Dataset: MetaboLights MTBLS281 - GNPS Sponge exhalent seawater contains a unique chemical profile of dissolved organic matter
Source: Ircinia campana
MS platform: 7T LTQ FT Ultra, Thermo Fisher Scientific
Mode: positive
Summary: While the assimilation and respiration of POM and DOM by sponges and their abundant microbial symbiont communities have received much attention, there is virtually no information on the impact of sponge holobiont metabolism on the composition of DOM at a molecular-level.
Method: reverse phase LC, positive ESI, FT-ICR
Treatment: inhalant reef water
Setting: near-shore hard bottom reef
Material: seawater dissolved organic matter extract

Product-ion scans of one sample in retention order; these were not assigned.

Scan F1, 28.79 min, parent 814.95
310.296 / 157
362.399 / 162
371.781 / 196
429.319 / 146
447.510 / 145
487.079 / 146
524.501 / 162
539.141 / 274
586.530 / 204
627.421 / 144
664.455 / 229
682.249 / 142
686.750 / 294
726.188 / 179
756.384 / 197
768.780 / 135
770.301 / 411
796.317 / 1000

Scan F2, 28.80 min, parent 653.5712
201.160 / 146
215.135 / 163
275.102 / 139
355.273 / 259
369.314 / 296
383.404 / 1000
389.169 / 185
401.236 / 358
473.351 / 134
517.026 / 147
525.266 / 226
526.480 / 217
606.799 / 250
609.203 / 389
610.394 / 172
624.534 / 239
635.335 / 503
636.233 / 478

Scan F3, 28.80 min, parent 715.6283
371.174 / 204
400.024 / 181
449.054 / 217
471.894 / 137
536.060 / 176
556.466 / 129
559.117 / 186
569.284 / 350
573.177 / 167
589.984 / 128
595.270 / 525
615.980 / 211
656.549 / 289
657.486 / 330
671.345 / 269
672.258 / 184
697.281 / 1000
698.358 / 206

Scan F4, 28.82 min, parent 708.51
607.376 / 120
663.312 / 1000
664.006 / 44
690.478 / 47
691.241 / 39

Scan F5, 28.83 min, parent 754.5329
323.354 / 32
425.918 / 100
428.384 / 45
445.144 / 31
447.223 / 32
516.489 / 28
549.336 / 28
549.990 / 45
571.436 / 182
665.442 / 28
691.614 / 40
695.382 / 1000
710.218 / 42
711.305 / 69
713.722 / 29
714.895 / 164
735.960 / 60
736.496 / 68

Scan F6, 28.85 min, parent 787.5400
405.316 / 89
449.151 / 98
569.226 / 85
577.111 / 91
608.105 / 95
623.710 / 90
627.177 / 112
663.207 / 168
664.262 / 1000
705.406 / 99
707.198 / 107
727.350 / 91
741.098 / 131
745.315 / 182
764.469 / 99
769.280 / 313
770.285 / 84
778.752 / 83

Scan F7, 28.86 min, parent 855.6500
341.317 / 414
381.154 / 456
423.474 / 361
453.926 / 201
489.317 / 209
491.354 / 412
492.306 / 218
523.099 / 263
553.097 / 199
571.062 / 240
584.005 / 179
668.664 / 329
727.222 / 469
747.408 / 319
765.503 / 209
811.326 / 838
825.055 / 387
837.268 / 1000

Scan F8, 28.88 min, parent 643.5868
253.240 / 105
333.123 / 190
355.382 / 117
453.456 / 100
498.501 / 135
546.318 / 125
563.219 / 92
571.365 / 107
581.173 / 116
597.145 / 375
598.599 / 104
599.184 / 125
600.106 / 262
604.881 / 106
607.324 / 98
616.284 / 118
625.309 / 1000
626.187 / 201

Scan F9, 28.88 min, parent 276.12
188.097 / 121
190.160 / 139
201.978 / 127
204.181 / 74
216.081 / 165
217.114 / 147
218.082 / 124
220.039 / 80
230.110 / 294
231.096 / 87
232.170 / 164
233.102 / 136
234.075 / 127
246.140 / 67
248.092 / 147
257.249 / 133
258.075 / 1000
259.102 / 158

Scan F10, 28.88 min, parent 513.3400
314.023 / 120
342.296 / 129
411.168 / 107
412.322 / 86
413.309 / 80
424.358 / 98
428.156 / 88
438.363 / 97
439.154 / 87
441.209 / 95
451.244 / 94
467.148 / 168
468.388 / 150
469.290 / 366
470.387 / 113
483.153 / 168
495.169 / 1000
496.218 / 383

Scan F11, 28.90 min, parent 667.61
333.277 / 285
440.334 / 209
538.881 / 349
580.173 / 228
597.278 / 298
603.200 / 248
604.277 / 205
608.189 / 228
611.572 / 233
623.494 / 669
624.878 / 242
637.193 / 207
638.423 / 222
639.289 / 281
648.904 / 199
649.406 / 1000
649.958 / 407
650.466 / 403

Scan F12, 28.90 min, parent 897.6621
312.283 / 311
341.139 / 449
422.076 / 253
428.368 / 280
533.302 / 373
534.846 / 461
539.195 / 254
565.239 / 275
571.709 / 1000
613.255 / 459
627.406 / 311
654.532 / 237
710.240 / 694
712.701 / 296
753.194 / 808
829.381 / 457
878.535 / 330
879.322 / 487

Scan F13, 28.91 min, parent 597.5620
431.130 / 81
484.254 / 76
509.193 / 82
529.047 / 77
536.179 / 93
537.425 / 158
538.202 / 88
539.448 / 66
551.342 / 372
552.253 / 141
553.253 / 179
554.316 / 142
556.257 / 87
561.272 / 122
569.464 / 82
576.818 / 95
579.281 / 1000
580.191 / 377

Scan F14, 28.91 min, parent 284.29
87.980 / 343
101.900 / 404
116.014 / 246
158.037 / 190
186.133 / 187
200.140 / 181
214.074 / 205
224.099 / 162
225.203 / 256
228.078 / 176
240.094 / 215
242.093 / 449
243.175 / 184
256.049 / 497
257.120 / 156
266.108 / 1000
267.138 / 506
268.104 / 163

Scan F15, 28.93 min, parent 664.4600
496.215 / 30
551.146 / 193
552.317 / 336
607.243 / 407
608.280 / 1000
620.367 / 31
646.252 / 44
647.286 / 37

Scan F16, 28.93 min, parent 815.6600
319.074 / 91
341.158 / 120
382.947 / 143
387.082 / 113
407.253 / 105
437.239 / 105
457.481 / 118
485.166 / 132
548.126 / 173
588.004 / 95
725.531 / 444
755.683 / 190
757.441 / 1000
766.979 / 103
771.171 / 237
773.508 / 818
785.459 / 206
797.145 / 422

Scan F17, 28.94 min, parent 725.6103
331.259 / 109
397.301 / 113
409.169 / 104
427.279 / 116
431.001 / 406
432.151 / 1000
449.159 / 247
450.093 / 154
454.229 / 144
473.108 / 100
473.940 / 112
509.821 / 172
567.402 / 139
580.361 / 116
623.249 / 85
707.750 / 116
708.533 / 374
709.333 / 190

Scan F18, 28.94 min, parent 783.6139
427.086 / 163
440.781 / 118
458.423 / 86
490.167 / 164
499.334 / 150
549.133 / 160
566.308 / 98
669.598 / 124
683.556 / 142
687.281 / 100
702.041 / 154
715.414 / 141
723.440 / 141
739.335 / 123
753.359 / 166
755.075 / 109
764.654 / 134
765.401 / 1000

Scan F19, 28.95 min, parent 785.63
367.355 / 108
424.132 / 103
443.076 / 203
449.241 / 109
479.267 / 121
489.194 / 199
508.097 / 111
568.520 / 166
683.181 / 1000
701.552 / 123
704.212 / 191
725.254 / 177
727.700 / 144
741.503 / 167
743.466 / 757
749.410 / 306
767.267 / 490
767.988 / 119

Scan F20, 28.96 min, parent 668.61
275.328 / 182
358.035 / 171
382.135 / 194
387.097 / 302
417.161 / 179
495.240 / 153
523.200 / 261
534.460 / 156
595.654 / 187
603.266 / 176
622.301 / 204
623.052 / 250
625.221 / 235
626.135 / 180
633.353 / 261
639.025 / 217
650.405 / 1000
651.232 / 532

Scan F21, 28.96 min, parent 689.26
407.100 / 130
479.880 / 177
486.679 / 184
501.294 / 142
523.471 / 156
529.024 / 97
543.181 / 125
559.735 / 114
580.932 / 128
589.262 / 99
642.457 / 171
644.702 / 136
645.344 / 227
652.823 / 186
666.356 / 133
670.325 / 306
671.240 / 1000
672.361 / 136

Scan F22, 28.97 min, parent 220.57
150.070 / 179
160.052 / 127
161.115 / 137
162.045 / 195
163.125 / 160
174.173 / 128
176.104 / 250
177.123 / 358
177.992 / 408
179.011 / 266
189.915 / 142
191.097 / 174
192.040 / 331
193.052 / 230
202.015 / 886
203.072 / 1000
204.073 / 558
205.051 / 222

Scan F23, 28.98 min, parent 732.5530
302.124 / 183
330.217 / 286
372.131 / 158
397.259 / 147
413.341 / 149
456.318 / 133
475.398 / 184
478.412 / 171
490.554 / 147
544.925 / 179
612.084 / 150
648.079 / 135
651.881 / 171
674.592 / 175
685.854 / 160
701.655 / 321
702.168 / 289
714.506 / 1000

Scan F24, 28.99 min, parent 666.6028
497.471 / 178
506.381 / 154
520.497 / 140
553.347 / 192
587.997 / 124
603.137 / 196
607.475 / 128
609.338 / 132
610.243 / 412
621.380 / 145
622.135 / 260
623.493 / 302
625.588 / 262
631.434 / 121
636.048 / 190
648.293 / 1000
648.922 / 159
649.432 / 354

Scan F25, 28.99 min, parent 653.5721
264.158 / 197
272.169 / 299
383.223 / 1000
384.026 / 292
389.149 / 375
401.130 / 370
512.147 / 178
544.152 / 203
570.043 / 192
586.637 / 175
592.233 / 259
594.320 / 295
595.308 / 181
610.354 / 733
611.407 / 188
627.045 / 197
636.246 / 900
637.165 / 610

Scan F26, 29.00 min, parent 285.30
87.926 / 597
101.928 / 562
116.113 / 442
200.177 / 285
214.226 / 182
225.007 / 191
226.075 / 303
226.932 / 180
228.140 / 214
240.102 / 344
241.093 / 248
242.141 / 222
243.069 / 321
244.145 / 310
256.168 / 197
257.110 / 373
267.100 / 1000
268.130 / 566

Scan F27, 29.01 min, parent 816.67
334.313 / 102
433.437 / 174
469.255 / 188
478.141 / 157
482.428 / 101
493.059 / 142
588.319 / 114
673.697 / 117
699.780 / 166
716.383 / 111
726.375 / 506
758.464 / 1000
771.202 / 168
772.342 / 304
773.852 / 174
774.612 / 241
781.836 / 103
798.413 / 248

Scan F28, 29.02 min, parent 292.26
192.058 / 44
204.111 / 46
206.100 / 39
219.102 / 1000
220.063 / 61
232.064 / 88
233.122 / 81
234.101 / 49
246.244 / 93
247.096 / 91
248.123 / 66
249.130 / 48
250.004 / 65
256.099 / 48
264.123 / 124
274.147 / 588
275.135 / 212
278.159 / 51

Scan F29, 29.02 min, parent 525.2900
359.226 / 147
393.198 / 146
435.002 / 146
437.231 / 133
466.167 / 243
470.088 / 137
479.180 / 438
480.484 / 156
481.247 / 642
482.156 / 271
489.231 / 235
490.183 / 172
494.128 / 125
497.297 / 227
498.106 / 205
506.385 / 143
507.189 / 1000
508.253 / 939

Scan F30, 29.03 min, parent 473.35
259.123 / 42
374.334 / 44
411.357 / 64
413.262 / 1000
414.138 / 50
415.229 / 43
417.094 / 38
427.138 / 73
428.305 / 40
429.088 / 117
430.381 / 136
431.288 / 825
437.296 / 50
441.278 / 35
445.182 / 44
454.213 / 120
455.217 / 425
456.213 / 159

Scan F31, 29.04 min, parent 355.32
128.950 / 23
295.225 / 87
296.128 / 57
313.147 / 1000
314.165 / 551
331.052 / 251
331.933 / 172
337.080 / 31
338.165 / 21

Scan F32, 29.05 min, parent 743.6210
330.949 / 95
381.137 / 99
403.411 / 63
407.307 / 71
506.330 / 95
565.288 / 85
569.388 / 71
641.355 / 67
663.200 / 64
683.463 / 105
685.365 / 148
697.372 / 111
698.297 / 82
700.086 / 71
700.612 / 82
707.142 / 176
716.361 / 120
725.390 / 1000

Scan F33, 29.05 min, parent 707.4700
211.048 / 53
349.171 / 47
359.229 / 64
385.404 / 54
423.255 / 753
428.921 / 49
476.078 / 45
519.447 / 1000
526.172 / 51
533.404 / 840
576.068 / 70
597.240 / 58
647.930 / 67
648.679 / 55
661.195 / 153
664.108 / 102
688.752 / 100
689.334 / 218

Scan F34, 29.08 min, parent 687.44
379.211 / 247
391.316 / 198
443.127 / 215
498.223 / 178
547.417 / 209
558.645 / 159
596.352 / 213
611.369 / 223
613.198 / 212
628.524 / 236
642.427 / 173
643.256 / 235
659.550 / 184
660.329 / 219
668.411 / 483
669.201 / 1000
670.130 / 764
670.661 / 184

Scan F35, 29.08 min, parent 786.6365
366.195 / 86
413.917 / 85
481.196 / 81
490.086 / 126
496.443 / 130
607.350 / 122
624.248 / 151
663.305 / 1000
684.221 / 152
692.287 / 144
696.328 / 121
726.202 / 147
728.634 / 320
739.932 / 162
742.421 / 150
744.367 / 301
758.068 / 123
768.388 / 370

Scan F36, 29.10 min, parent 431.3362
322.303 / 21
349.166 / 27
354.069 / 32
362.889 / 40
368.965 / 30
372.122 / 65
373.177 / 39
385.052 / 26
386.112 / 37
387.243 / 102
388.224 / 32
389.219 / 30
399.371 / 25
402.273 / 23
403.270 / 56
413.227 / 1000
413.993 / 102
421.889 / 22

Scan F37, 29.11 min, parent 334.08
260.167 / 95
272.094 / 198
273.161 / 127
274.331 / 169
275.211 / 205
287.150 / 186
288.074 / 385
289.208 / 128
290.176 / 269
291.125 / 123
292.053 / 163
302.061 / 123
305.075 / 155
306.063 / 247
307.221 / 77
315.193 / 537
316.090 / 1000
317.309 / 143

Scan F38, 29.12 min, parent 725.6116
372.132 / 66
387.121 / 39
431.075 / 1000
445.184 / 39
446.925 / 33
449.040 / 118
469.237 / 47
472.212 / 41
473.282 / 52
573.567 / 86
657.706 / 59
663.029 / 42
682.415 / 43
684.728 / 47
695.419 / 49
701.501 / 73
707.193 / 174
708.174 / 94

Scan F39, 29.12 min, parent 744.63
302.226 / 151
345.146 / 189
357.049 / 136
362.288 / 403
418.901 / 163
487.192 / 219
490.290 / 284
582.209 / 211
640.069 / 152
662.745 / 155
685.269 / 163
698.027 / 199
701.239 / 413
708.137 / 365
712.520 / 220
726.285 / 1000
727.408 / 614
728.320 / 147

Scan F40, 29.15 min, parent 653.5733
190.890 / 116
201.112 / 106
313.236 / 110
383.190 / 1000
400.419 / 128
401.341 / 120
464.281 / 103
475.060 / 102
573.727 / 115
594.030 / 94
594.771 / 129
609.226 / 113
622.373 / 198
625.352 / 115
634.463 / 94
635.221 / 641
636.134 / 238
639.330 / 92

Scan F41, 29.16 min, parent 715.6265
296.212 / 171
308.092 / 192
320.213 / 162
338.955 / 160
345.197 / 184
352.406 / 212
393.146 / 156
444.073 / 241
478.335 / 191
498.253 / 171
570.369 / 181
586.317 / 152
654.452 / 215
657.554 / 247
671.378 / 327
672.298 / 165
697.115 / 1000
698.124 / 473

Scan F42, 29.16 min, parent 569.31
445.210 / 16
485.331 / 20
501.416 / 19
507.483 / 20
508.815 / 36
510.270 / 23
511.138 / 30
523.241 / 33
525.227 / 89
526.431 / 27
527.399 / 14
533.417 / 15
539.103 / 21
540.328 / 24
550.304 / 34
551.260 / 115
552.342 / 64
569.311 / 1000

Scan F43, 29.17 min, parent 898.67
284.058 / 196
303.177 / 241
332.146 / 220
418.208 / 361
512.397 / 213
549.186 / 225
554.489 / 266
638.529 / 214
768.449 / 194
787.624 / 263
837.439 / 315
849.418 / 283
852.012 / 682
862.562 / 322
868.478 / 277
880.093 / 393
880.768 / 1000
883.993 / 505

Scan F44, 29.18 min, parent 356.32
214.104 / 21
284.236 / 29
295.112 / 37
296.210 / 91
297.182 / 96
310.172 / 37
311.222 / 81
312.137 / 72
313.244 / 154
314.198 / 1000
315.213 / 849
328.067 / 52
329.218 / 42
332.061 / 282
333.047 / 175
338.139 / 225
339.189 / 141

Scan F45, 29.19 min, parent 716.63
369.436 / 225
383.095 / 219
392.717 / 206
436.132 / 208
447.193 / 276
539.275 / 280
555.364 / 211
570.456 / 270
614.495 / 266
646.297 / 238
672.159 / 524
672.816 / 608
684.482 / 202
685.065 / 310
688.070 / 365
697.775 / 433
698.346 / 1000
699.472 / 344

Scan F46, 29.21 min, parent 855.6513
397.910 / 328
403.017 / 258
453.150 / 341
471.496 / 292
505.096 / 263
511.157 / 692
537.322 / 341
609.170 / 496
650.094 / 314
668.342 / 305
695.314 / 363
749.217 / 290
787.909 / 690
795.851 / 279
797.993 / 456
819.758 / 355
837.241 / 303
837.845 / 1000

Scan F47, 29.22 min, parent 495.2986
203.163 / 94
427.276 / 183
433.244 / 104
435.133 / 253
436.324 / 99
436.973 / 134
439.187 / 243
449.242 / 96
450.273 / 146
451.156 / 509
452.359 / 179
453.361 / 160
459.382 / 212
465.128 / 233
466.526 / 99
467.340 / 199
477.272 / 1000
478.209 / 244

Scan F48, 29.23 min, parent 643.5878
307.136 / 108
380.093 / 108
504.118 / 153
515.086 / 121
516.203 / 149
566.532 / 188
575.461 / 117
583.373 / 107
585.304 / 114
597.112 / 365
598.346 / 107
599.386 / 744
607.996 / 128
615.392 / 251
616.095 / 120
623.890 / 158
625.344 / 1000
626.171 / 583

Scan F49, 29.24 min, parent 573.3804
399.112 / 94
456.267 / 96
460.380 / 85
461.244 / 124
473.296 / 148
489.193 / 514
511.145 / 99
513.295 / 172
515.116 / 142
519.046 / 85
529.322 / 154
531.217 / 479
537.084 / 94
543.224 / 152
554.515 / 88
555.347 / 1000
556.086 / 119
556.602 / 121

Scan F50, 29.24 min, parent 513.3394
353.279 / 132
412.115 / 157
425.347 / 139
436.286 / 136
442.110 / 149
450.913 / 247
454.227 / 250
467.096 / 163
468.259 / 241
469.067 / 607
469.568 / 136
470.214 / 230
471.377 / 116
484.386 / 174
484.930 / 116
486.213 / 199
495.151 / 1000
496.412 / 620

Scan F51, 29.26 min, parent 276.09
190.138 / 104
205.116 / 112
216.070 / 272
217.123 / 159
220.193 / 147
230.070 / 266
231.118 / 126
232.088 / 145
233.092 / 101
234.185 / 156
245.161 / 128
246.115 / 121
247.182 / 96
248.208 / 159
257.192 / 409
258.144 / 1000
259.137 / 142
261.302 / 99

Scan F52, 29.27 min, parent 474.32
361.224 / 175
362.123 / 79
413.307 / 227
414.261 / 103
417.228 / 1000
418.154 / 338
429.142 / 22
430.074 / 27
431.243 / 270
432.196 / 107
455.347 / 56
456.193 / 118
457.282 / 62

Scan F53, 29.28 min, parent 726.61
326.117 / 119
394.079 / 112
431.110 / 625
432.111 / 1000
444.279 / 150
445.233 / 116
449.290 / 204
449.916 / 178
473.435 / 163
474.573 / 118
541.377 / 150
551.276 / 219
582.419 / 107
583.060 / 126
654.293 / 133
682.373 / 128
683.147 / 264
708.351 / 441

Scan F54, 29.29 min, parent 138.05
55.907 / 134
70.098 / 123
82.061 / 124
84.871 / 30
95.069 / 209
95.899 / 363
96.960 / 1000
107.874 / 21
108.928 / 74
110.097 / 750
110.951 / 455
117.025 / 43
120.118 / 318
120.987 / 658

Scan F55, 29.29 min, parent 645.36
339.045 / 215
388.933 / 204
435.381 / 297
444.160 / 276
482.485 / 216
499.361 / 210
517.141 / 374
525.425 / 279
572.746 / 341
575.587 / 204
583.607 / 267
586.382 / 528
598.967 / 391
601.727 / 227
609.231 / 279
626.653 / 361
627.290 / 1000
628.172 / 383

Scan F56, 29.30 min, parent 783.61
373.279 / 154
389.165 / 200
417.350 / 134
438.526 / 148
444.230 / 107
461.407 / 120
527.727 / 111
618.062 / 133
665.278 / 391
686.011 / 113
704.057 / 108
720.348 / 143
725.632 / 148
737.229 / 293
739.224 / 229
755.376 / 225
764.834 / 426
765.683 / 1000

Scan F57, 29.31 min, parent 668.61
361.280 / 183
401.076 / 181
442.177 / 112
456.476 / 115
476.988 / 125
506.999 / 111
511.372 / 106
522.137 / 116
523.250 / 144
526.257 / 213
538.336 / 143
600.379 / 108
624.197 / 336
625.304 / 413
633.126 / 193
650.274 / 1000
651.111 / 405
652.156 / 111

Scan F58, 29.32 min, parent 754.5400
270.105 / 82
385.303 / 42
386.461 / 42
420.705 / 89
449.132 / 99
470.158 / 44
543.576 / 60
549.483 / 88
571.416 / 240
682.638 / 57
686.786 / 85
694.969 / 112
695.506 / 1000
710.414 / 174
711.362 / 46
728.132 / 72
736.424 / 170
737.329 / 51

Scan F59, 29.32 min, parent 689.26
298.139 / 169
359.354 / 140
533.326 / 148
549.991 / 138
561.362 / 107
621.541 / 105
631.305 / 214
643.016 / 248
645.199 / 249
645.766 / 128
646.373 / 247
647.362 / 96
653.468 / 237
658.589 / 146
659.298 / 329
661.145 / 226
670.356 / 439
671.321 / 1000

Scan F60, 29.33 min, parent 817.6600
373.089 / 261
432.265 / 443
465.347 / 309
495.134 / 232
545.556 / 255
563.993 / 266
627.132 / 206
657.325 / 393
661.449 / 223
697.225 / 207
755.250 / 238
759.438 / 1000
773.548 / 226
775.235 / 623
776.986 / 277
781.539 / 330
799.149 / 670
799.735 / 345
